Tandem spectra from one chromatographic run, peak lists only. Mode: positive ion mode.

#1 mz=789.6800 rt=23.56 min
{"mass_to_charge": [183.940, 184.952, 185.961, 770.518, 771.541],
 "height": [1000, 178, 46, 76, 139]}

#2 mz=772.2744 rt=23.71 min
{"mass_to_charge": [147.066, 149.045, 184.074, 207.033, 221.085, 225.043, 239.095, 281.052, 295.104, 299.062, 355.071, 369.123],
 "height": [208, 317, 102, 286, 1000, 386, 197, 409, 242, 175, 104, 90]}

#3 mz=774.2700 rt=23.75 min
{"mass_to_charge": [139.016, 147.066, 149.045, 150.044, 151.042, 184.073, 198.089, 207.033, 208.033, 209.029, 221.085, 222.085, 223.081, 225.043, 226.043, 227.040, 239.095, 240.096, 241.091, 281.051, 282.052, 283.049, 295.104, 296.103, 297.100, 299.062, 301.058, 357.067],
 "height": [56, 254, 400, 53, 55, 941, 908, 325, 72, 77, 1000, 264, 242, 420, 105, 90, 197, 51, 50, 370, 141, 176, 150, 54, 79, 152, 63, 60]}

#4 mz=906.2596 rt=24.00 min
{"mass_to_charge": [125.000, 147.066, 149.045, 184.074, 185.077, 207.033, 221.085, 225.043, 239.095, 266.999, 281.051, 285.010, 299.062, 341.018, 355.070, 359.029, 400.985, 415.038, 429.089],
 "height": [45, 105, 154, 1000, 117, 95, 332, 125, 69, 99, 269, 95, 119, 441, 407, 186, 101, 83, 117]}

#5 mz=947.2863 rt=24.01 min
{"mass_to_charge": [124.999, 163.842, 182.204, 184.074, 202.050, 279.151, 323.817, 435.175, 504.615, 587.775, 663.094, 769.156, 783.456, 875.786],
 "height": [87, 93, 86, 1000, 79, 92, 91, 92, 79, 77, 80, 98, 93, 91]}

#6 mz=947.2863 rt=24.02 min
{"mass_to_charge": [709.500, 774.109, 810.630, 823.729, 827.534, 828.622, 835.736, 858.513, 859.593, 861.574, 862.694, 872.739, 873.584, 883.496, 884.518, 885.831, 886.705, 887.624, 888.635, 889.546, 900.770, 903.747, 910.840, 914.734, 916.720, 928.712, 929.675, 930.577],
 "height": [129, 90, 106, 97, 192, 83, 93, 145, 124, 188, 111, 111, 166, 87, 144, 175, 252, 403, 476, 129, 87, 83, 243, 110, 102, 1000, 864, 99]}

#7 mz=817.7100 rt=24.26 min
{"mass_to_charge": [183.976, 184.974, 185.990, 799.626],
 "height": [1000, 247, 81, 251]}

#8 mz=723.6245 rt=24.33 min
{"mass_to_charge": [404.356, 405.379, 406.342, 427.458, 431.333, 459.292, 467.417, 468.348, 523.504, 565.528, 579.654, 580.451, 593.582, 599.624, 629.391, 644.202, 661.937, 663.465, 664.442, 665.580, 669.627, 680.522, 687.704, 704.517, 705.609, 706.453, 713.740, 714.688],
 "height": [124, 101, 59, 107, 47, 50, 76, 48, 102, 56, 102, 41, 43, 42, 42, 49, 66, 127, 183, 133, 61, 49, 41, 78, 671, 1000, 133, 89]}

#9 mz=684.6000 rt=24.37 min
{"mass_to_charge": [95.085, 155.143, 265.252, 282.279, 383.316, 384.320, 385.322, 493.427, 494.429, 495.432, 648.630, 666.642],
 "height": [43, 105, 44, 59, 254, 499, 414, 148, 553, 1000, 68, 156]}

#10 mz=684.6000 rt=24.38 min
{"mass_to_charge": [383.334, 384.309, 385.303, 493.451, 494.437, 495.408, 666.653, 667.573],
 "height": [387, 721, 521, 194, 727, 1000, 187, 213]}

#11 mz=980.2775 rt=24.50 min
{"mass_to_charge": [147.066, 149.045, 207.033, 221.085, 225.043, 239.095, 266.999, 281.051, 285.010, 295.103, 299.062, 326.966, 341.018, 344.976, 355.070, 359.029, 400.985, 415.038, 429.088, 475.003],
 "height": [330, 512, 248, 808, 329, 192, 169, 1000, 169, 57, 453, 149, 914, 107, 745, 416, 156, 361, 197, 62]}

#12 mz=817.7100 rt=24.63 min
{"mass_to_charge": [183.985, 184.998, 185.993, 799.660],
 "height": [1000, 198, 75, 242]}

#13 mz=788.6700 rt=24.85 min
{"mass_to_charge": [184.040, 489.384, 490.413, 491.409, 492.407, 493.395, 597.522, 598.496, 599.493, 753.607, 770.612, 771.616],
 "height": [67, 77, 171, 227, 194, 148, 48, 202, 242, 83, 407, 1000]}

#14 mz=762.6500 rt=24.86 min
{"mass_to_charge": [461.314, 462.326, 463.336, 464.351, 465.357, 466.353, 467.358, 600.487, 601.467, 727.562, 744.553, 745.586],
 "height": [91, 240, 210, 133, 194, 283, 212, 143, 272, 172, 208, 1000]}

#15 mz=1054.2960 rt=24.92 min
{"mass_to_charge": [147.066, 149.045, 207.033, 221.085, 222.086, 225.043, 226.042, 239.095, 267.000, 281.051, 282.052, 285.010, 286.009, 299.062, 300.063, 326.965, 341.018, 342.018, 344.975, 355.070, 356.071, 359.029, 360.029, 400.984, 401.987, 415.036, 416.039, 429.092],
 "height": [328, 516, 238, 863, 220, 384, 74, 202, 294, 1000, 303, 282, 86, 411, 163, 134, 607, 311, 88, 919, 461, 332, 105, 147, 106, 281, 146, 80]}

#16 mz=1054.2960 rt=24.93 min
{"mass_to_charge": [147.066, 149.045, 207.033, 209.012, 221.084, 225.043, 239.095, 266.999, 281.051, 285.009, 295.103, 299.062, 324.986, 326.966, 341.018, 344.976, 355.070, 359.028, 400.984, 415.037, 429.087, 475.002],
 "height": [312, 483, 262, 50, 891, 347, 188, 291, 1000, 244, 46, 402, 48, 158, 698, 116, 983, 302, 200, 343, 107, 64]}

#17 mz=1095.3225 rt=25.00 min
{"mass_to_charge": [786.516, 800.312, 811.682, 840.655, 951.903, 964.721, 966.245, 975.751, 1007.798, 1008.983, 1010.922, 1011.628, 1021.892, 1031.803, 1034.048, 1035.111, 1035.925, 1036.762, 1037.816, 1038.918, 1059.965, 1065.120, 1075.870, 1076.972, 1077.924, 1078.904, 1079.824, 1086.902],
 "height": [78, 81, 76, 83, 87, 116, 90, 88, 209, 127, 117, 113, 130, 97, 127, 225, 252, 155, 330, 168, 142, 91, 153, 92, 1000, 867, 122, 73]}

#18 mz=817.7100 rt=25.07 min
{"mass_to_charge": [184.015, 184.989, 185.966, 513.341, 537.399, 645.395, 757.499, 798.562, 799.655, 800.652],
 "height": [1000, 193, 68, 70, 52, 79, 79, 50, 299, 78]}

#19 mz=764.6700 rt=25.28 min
{"mass_to_charge": [463.328, 464.322, 465.318, 466.327, 467.319, 601.441, 602.459, 603.445, 729.559, 746.522, 747.558],
 "height": [214, 571, 686, 660, 523, 68, 361, 634, 107, 218, 1000]}

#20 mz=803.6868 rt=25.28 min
{"mass_to_charge": [184.018, 185.087, 439.483, 440.323, 507.372, 549.439, 573.516, 662.734, 670.751, 672.729, 673.466, 715.593, 716.876, 729.460, 743.576, 744.621, 745.577, 753.838, 756.835, 758.745, 766.712, 767.849, 768.905, 770.555, 771.839, 784.707, 785.662, 786.817],
 "height": [1000, 217, 59, 54, 70, 85, 69, 81, 73, 54, 55, 164, 129, 103, 320, 122, 74, 116, 74, 58, 75, 131, 75, 67, 275, 757, 788, 402]}

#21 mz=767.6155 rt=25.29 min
{"mass_to_charge": [463.375, 465.404, 485.389, 486.560, 487.380, 601.516, 623.488, 767.623],
 "height": [63, 78, 651, 26, 609, 56, 430, 1000]}

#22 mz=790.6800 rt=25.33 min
{"mass_to_charge": [490.473, 491.493, 492.445, 493.400, 494.430, 599.557, 600.531, 601.490, 754.617, 772.668, 773.581],
 "height": [42, 253, 430, 145, 51, 97, 367, 133, 67, 1000, 500]}

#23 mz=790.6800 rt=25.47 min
{"mass_to_charge": [489.311, 490.311, 491.323, 492.338, 493.325, 494.344, 495.347, 599.417, 600.418, 601.412, 754.573, 755.543, 772.613, 773.561],
 "height": [69, 175, 220, 236, 236, 216, 144, 59, 250, 319, 40, 123, 361, 1000]}

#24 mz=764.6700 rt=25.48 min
{"mass_to_charge": [462.357, 463.367, 464.368, 465.361, 466.369, 467.364, 468.378, 469.369, 489.408, 490.362, 491.363, 574.469, 575.475, 602.512, 603.484, 728.791, 729.589, 746.753, 747.614],
 "height": [60, 171, 311, 406, 414, 425, 373, 278, 84, 217, 236, 122, 211, 214, 354, 54, 297, 233, 1000]}

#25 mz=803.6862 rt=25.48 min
{"mass_to_charge": [184.074, 185.077, 186.078, 198.089],
 "height": [1000, 136, 50, 264]}

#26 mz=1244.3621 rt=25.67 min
{"mass_to_charge": [525.330, 531.209, 578.517, 650.441, 680.583, 775.672, 839.529, 851.820, 925.571, 962.447, 997.565, 1084.142, 1110.110, 1121.050, 1133.166, 1158.112, 1160.282, 1167.635, 1197.911, 1208.095, 1209.175, 1213.005, 1213.748, 1214.627, 1226.841, 1227.952, 1228.912, 1237.719],
 "height": [153, 141, 158, 97, 131, 117, 174, 147, 120, 164, 136, 106, 115, 123, 170, 151, 171, 135, 99, 210, 154, 155, 214, 136, 836, 1000, 229, 131]}

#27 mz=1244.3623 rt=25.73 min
{"mass_to_charge": [819.638, 820.393, 895.612, 1101.940, 1111.708, 1113.832, 1156.495, 1180.957, 1182.087, 1184.050, 1184.937, 1186.119, 1208.224, 1211.902, 1216.039, 1225.899, 1226.859],
 "height": [61, 45, 63, 54, 62, 42, 43, 85, 66, 171, 64, 80, 97, 74, 77, 1000, 494]}

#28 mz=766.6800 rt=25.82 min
{"mass_to_charge": [95.085, 109.101, 127.112, 265.253, 266.256, 465.395, 466.398, 467.401, 468.413, 469.416, 491.410, 492.413, 493.417, 494.429, 495.432, 576.507, 577.511, 603.535, 604.539, 605.542],
 "height": [46, 45, 77, 79, 81, 367, 1000, 901, 139, 134, 43, 159, 165, 70, 73, 150, 286, 42, 222, 535]}

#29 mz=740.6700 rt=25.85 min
{"mass_to_charge": [439.387, 440.394, 441.381, 465.405, 466.417, 467.399, 468.425, 469.403, 494.439, 495.451, 550.516, 551.525, 577.540, 578.536, 579.513, 722.808, 723.663, 740.668],
 "height": [414, 1000, 897, 309, 835, 848, 58, 52, 75, 98, 95, 156, 86, 318, 628, 153, 258, 81]}

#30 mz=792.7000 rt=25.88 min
{"mass_to_charge": [491.371, 492.372, 493.374, 494.356, 495.333, 601.482, 602.461, 603.427, 756.598, 757.599, 774.576, 775.561],
 "height": [381, 746, 633, 815, 275, 259, 1000, 467, 106, 74, 869, 541]}

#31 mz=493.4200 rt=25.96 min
{"mass_to_charge": [109.036, 121.016, 122.991, 135.015, 137.026, 149.024, 151.046, 155.005, 163.060, 165.107, 229.078, 245.144, 246.193, 247.166, 263.177, 264.190, 265.178, 319.282, 320.214, 321.217, 419.284],
 "height": [72, 91, 64, 147, 94, 88, 46, 544, 69, 42, 151, 45, 57, 259, 70, 123, 1000, 84, 202, 161, 83]}

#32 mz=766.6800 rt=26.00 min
{"mass_to_charge": [463.308, 464.335, 465.327, 466.341, 467.344, 468.341, 469.331, 491.336, 492.341, 493.337, 575.430, 576.477, 577.441, 604.480, 605.450, 731.648, 748.634, 749.589],
 "height": [83, 183, 468, 819, 1000, 924, 770, 167, 499, 501, 62, 332, 470, 205, 401, 52, 49, 338]}

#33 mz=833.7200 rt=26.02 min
{"mass_to_charge": [183.975, 313.243, 356.177, 409.465, 459.158, 491.382, 493.484, 499.269, 523.360, 537.449, 549.593, 563.536, 565.547, 591.551, 650.695, 703.591, 745.892, 759.305, 769.886, 773.563, 774.537, 775.756, 779.754, 797.527, 801.072, 814.954, 815.862, 816.858],
 "height": [196, 43, 55, 41, 41, 86, 50, 42, 51, 169, 45, 136, 61, 169, 58, 71, 101, 49, 75, 288, 1000, 133, 51, 58, 46, 154, 978, 394]}

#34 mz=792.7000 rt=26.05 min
{"mass_to_charge": [491.377, 492.399, 493.390, 494.403, 495.386, 496.385, 601.506, 602.505, 603.477, 756.652, 757.723, 774.683, 775.630],
 "height": [278, 634, 789, 714, 582, 44, 142, 659, 835, 46, 151, 326, 1000]}

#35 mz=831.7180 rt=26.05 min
{"mass_to_charge": [184.039, 185.076, 311.313, 439.289, 511.348, 519.392, 547.470, 578.385, 579.168, 639.328, 645.648, 705.667, 737.438, 743.658, 758.865, 769.778, 771.621, 772.623, 773.703, 785.617, 786.901, 787.644, 795.744, 799.812, 812.991, 813.752, 814.804, 831.711],
 "height": [128, 34, 50, 45, 48, 60, 53, 38, 58, 35, 76, 76, 39, 58, 34, 81, 152, 132, 67, 65, 38, 39, 44, 48, 188, 543, 357, 1000]}

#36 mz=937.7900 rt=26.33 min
{"mass_to_charge": [123.041, 123.117, 146.005, 243.956, 262.842, 520.956, 576.144, 592.266, 656.387, 669.714, 671.560, 694.344, 750.550, 760.406, 792.031, 807.213, 919.882],
 "height": [667, 844, 553, 653, 734, 624, 648, 738, 637, 665, 672, 637, 645, 635, 719, 693, 1000]}

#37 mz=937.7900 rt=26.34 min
{"mass_to_charge": [311.242, 619.438, 639.375, 641.503, 657.467, 683.057, 773.371, 807.448, 834.755, 849.849, 852.638, 859.721, 860.768, 874.723, 877.004, 877.766, 878.974, 879.733, 895.782, 901.277, 902.085, 905.588, 916.256, 918.831, 919.736, 920.741, 921.582, 937.779],
 "height": [21, 40, 52, 35, 19, 22, 19, 19, 23, 26, 26, 24, 25, 22, 41, 169, 28, 63, 19, 26, 25, 37, 19, 91, 296, 58, 22, 1000]}

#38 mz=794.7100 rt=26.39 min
{"mass_to_charge": [95.085, 155.143, 265.253, 266.256, 493.426, 494.429, 495.432, 603.535, 604.539, 605.542],
 "height": [48, 68, 76, 84, 354, 1000, 852, 67, 335, 594]}

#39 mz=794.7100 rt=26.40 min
{"mass_to_charge": [493.443, 494.390, 495.343, 603.494, 604.491, 605.472, 776.612, 777.602],
 "height": [543, 1000, 388, 119, 437, 258, 185, 129]}

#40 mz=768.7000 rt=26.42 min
{"mass_to_charge": [467.426, 468.418, 469.395, 493.413, 494.421, 495.418, 577.579, 578.546, 579.487, 750.681, 751.646],
 "height": [407, 987, 772, 367, 1000, 917, 177, 675, 993, 73, 219]}

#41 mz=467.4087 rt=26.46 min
{"mass_to_charge": [97.132, 109.049, 111.122, 123.075, 125.039, 127.018, 137.052, 151.087, 155.055, 165.099, 221.171, 239.212, 267.274],
 "height": [44, 189, 61, 152, 85, 106, 226, 82, 1000, 53, 92, 885, 76]}

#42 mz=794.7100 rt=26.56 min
{"mass_to_charge": [491.385, 492.343, 493.383, 494.367, 495.362, 496.381, 497.400, 603.489, 604.500, 605.480, 776.663, 777.615],
 "height": [96, 226, 575, 1000, 888, 361, 250, 115, 457, 613, 73, 262]}

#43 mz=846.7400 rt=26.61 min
{"mass_to_charge": [546.428, 547.444, 548.438, 549.426, 550.420, 551.436, 573.449, 574.454, 575.446, 599.456, 600.466, 601.466, 811.659, 828.669, 829.656],
 "height": [57, 159, 288, 300, 80, 82, 56, 64, 89, 59, 231, 318, 99, 80, 1000]}

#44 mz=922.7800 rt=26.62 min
{"mass_to_charge": [574.427, 575.424, 599.449, 600.463, 601.415, 602.441, 603.432, 622.369, 623.381, 624.437, 625.443, 626.436, 627.432, 887.624, 904.633, 905.635],
 "height": [83, 66, 241, 588, 532, 280, 239, 99, 140, 151, 159, 98, 101, 87, 259, 1000]}

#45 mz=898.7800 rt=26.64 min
{"mass_to_charge": [598.564, 599.591, 600.543, 601.491, 602.511, 603.513, 863.736, 880.816, 881.719],
 "height": [69, 211, 443, 323, 54, 41, 54, 459, 1000]}

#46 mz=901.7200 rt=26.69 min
{"mass_to_charge": [599.473, 601.488, 619.465, 621.470, 622.425, 623.432, 883.712],
 "height": [84, 42, 213, 1000, 120, 218, 71]}

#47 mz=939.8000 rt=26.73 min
{"mass_to_charge": [105.992, 168.834, 251.918, 384.324, 478.066, 660.229, 703.206, 805.062, 887.678],
 "height": [917, 749, 1000, 657, 821, 858, 910, 876, 849]}

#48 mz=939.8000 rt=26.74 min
{"mass_to_charge": [253.131, 339.381, 549.538, 597.531, 599.575, 601.580, 619.490, 623.238, 628.561, 656.354, 659.657, 672.630, 779.749, 833.786, 851.743, 852.792, 879.666, 880.916, 881.812, 882.634, 893.930, 904.845, 907.337, 907.992, 910.022, 921.017, 921.985, 922.882],
 "height": [44, 51, 51, 50, 72, 51, 56, 53, 75, 47, 92, 44, 43, 44, 188, 102, 540, 171, 115, 47, 57, 99, 84, 91, 47, 360, 1000, 173]}

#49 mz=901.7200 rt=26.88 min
{"mass_to_charge": [595.417, 597.433, 598.415, 599.407, 601.435, 619.418, 620.437, 621.418, 622.450, 623.437, 624.405, 625.514, 645.434, 647.501, 673.541, 883.707, 884.761],
 "height": [49, 428, 62, 97, 112, 919, 135, 1000, 158, 848, 114, 81, 254, 174, 50, 151, 90]}

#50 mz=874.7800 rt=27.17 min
{"mass_to_charge": [574.472, 575.454, 576.467, 577.453, 578.486, 579.541, 599.446, 600.443, 601.441, 602.440, 603.515, 839.699, 856.863, 857.680],
 "height": [85, 192, 317, 306, 77, 67, 77, 279, 300, 44, 53, 84, 155, 1000]}

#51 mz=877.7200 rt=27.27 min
{"mass_to_charge": [575.463, 577.506, 578.570, 595.433, 597.432, 598.595, 599.458, 600.436, 621.442, 622.414, 623.432, 859.735, 860.732],
 "height": [81, 80, 42, 370, 726, 63, 506, 52, 1000, 75, 54, 87, 52]}

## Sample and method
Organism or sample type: Homo sapiens
MS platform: LTQ Velos ETD
Method: LC-MS/MS lipidomics positive mode
Clinical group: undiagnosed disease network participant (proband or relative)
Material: blood plasma
Study: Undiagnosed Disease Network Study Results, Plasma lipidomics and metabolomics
